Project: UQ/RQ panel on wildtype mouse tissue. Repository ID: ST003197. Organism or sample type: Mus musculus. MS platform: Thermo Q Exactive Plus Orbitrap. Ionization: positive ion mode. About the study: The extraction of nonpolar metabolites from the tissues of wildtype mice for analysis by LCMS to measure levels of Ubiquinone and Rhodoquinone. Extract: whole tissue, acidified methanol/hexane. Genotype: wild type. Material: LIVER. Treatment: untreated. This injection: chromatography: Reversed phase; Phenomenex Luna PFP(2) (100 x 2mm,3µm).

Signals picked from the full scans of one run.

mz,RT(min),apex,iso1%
981.300,9.82,2.4e4,-
873.469,9.82,2.4e4,-
949.318,9.82,3.5e4,-
985.269,9.82,3.5e4,-
925.504,9.82,1.9e4,-
689.564,9.82,3.7e4,-
992.486,9.82,2.9e4,-
872.469,9.82,2.6e4,-
909.552,9.83,2.8e4,-
869.454,9.83,2.1e4,-
876.406,9.83,4.2e4,-
990.467,9.83,2.2e4,-
888.580,9.83,4.9e4,-
820.583,9.83,2.1e4,-
977.362,9.83,2.0e4,-
846.949,9.83,2.0e4,-
878.390,9.83,4.7e4,-
984.295,9.83,3.2e4,-
964.463,9.83,2.4e4,-
945.328,9.83,2.4e4,-
943.486,9.83,2.3e4,-
954.330,9.83,1.6e4,-
984.286,9.84,3.4e4,-
965.479,9.84,1.9e4,-
822.575,9.84,1.7e4,-
775.392,9.84,4.8e4,48
874.481,9.84,4.2e4,-
896.463,9.84,3.7e4,-
754.903,9.84,2.8e4,-
914.455,9.84,4.5e4,53
889.435,9.84,1.8e4,-
832.430,9.84,4.9e4,-
765.149,9.84,3.1e4,-
764.978,9.84,2.8e4,-
829.432,9.84,1.8e4,-
806.984,9.84,1.6e4,-
980.281,9.85,4.6e4,-
898.479,9.85,3.2e4,-
862.437,9.85,3.0e4,-
854.935,9.85,2.2e4,-
969.476,9.85,2.1e4,-
974.330,9.85,1.8e4,-
826.996,9.85,1.7e4,-
813.010,9.85,2.4e4,-
755.400,9.85,2.2e4,-
828.410,9.85,1.6e4,-
769.415,9.85,4.5e4,-
796.579,9.85,4.1e4,-
939.462,9.85,3.0e4,-
897.472,9.85,3.5e4,-
905.444,9.85,2.1e4,-
767.906,9.85,1.7e4,-
844.444,9.86,4.2e4,-
942.492,9.86,4.0e4,-
915.469,9.86,3.2e4,-
755.907,9.86,3.1e4,78
861.442,9.86,3.0e4,-
835.458,9.86,2.1e4,-
877.409,9.86,2.7e4,-
949.316,9.86,2.2e4,-
990.466,9.86,2.1e4,-
904.588,9.86,4.0e4,-
828.529,9.86,2.6e4,-
817.997,9.86,1.6e4,-
769.918,9.87,3.5e4,-
862.445,9.87,2.5e4,-
630.551,9.87,2.3e4,-
851.947,9.87,2.0e4,-
965.467,9.87,2.0e4,-
740.947,9.87,1.8e4,-
855.930,9.87,1.8e4,-
795.566,9.87,1.6e4,-
900.491,9.87,2.4e4,-
689.559,9.87,2.2e4,-
816.550,9.87,1.9e4,-
872.470,9.87,2.5e4,-
938.409,9.87,2.0e4,-
735.446,9.87,1.7e4,-
939.482,9.88,3.7e4,-
915.458,9.88,2.9e4,-
943.480,9.88,2.3e4,-
977.362,9.88,1.9e4,-
754.552,9.88,1.8e4,-
956.338,9.88,1.8e4,-
778.551,9.88,2.6e4,-
867.451,9.88,2.4e4,-
969.463,9.88,2.1e4,-
876.574,9.89,4.0e4,-
947.320,9.89,2.0e4,95
815.019,9.89,1.6e4,80
902.416,9.89,2.0e4,-
793.997,9.89,2.0e4,-
868.453,9.89,1.7e4,-
875.472,9.89,2.3e4,-
945.405,9.89,2.2e4,-
813.007,9.89,2.1e4,-
803.011,9.89,2.0e4,-
917.452,9.90,1.7e4,-
728.945,9.90,3.1e4,-
967.469,9.90,2.6e4,-
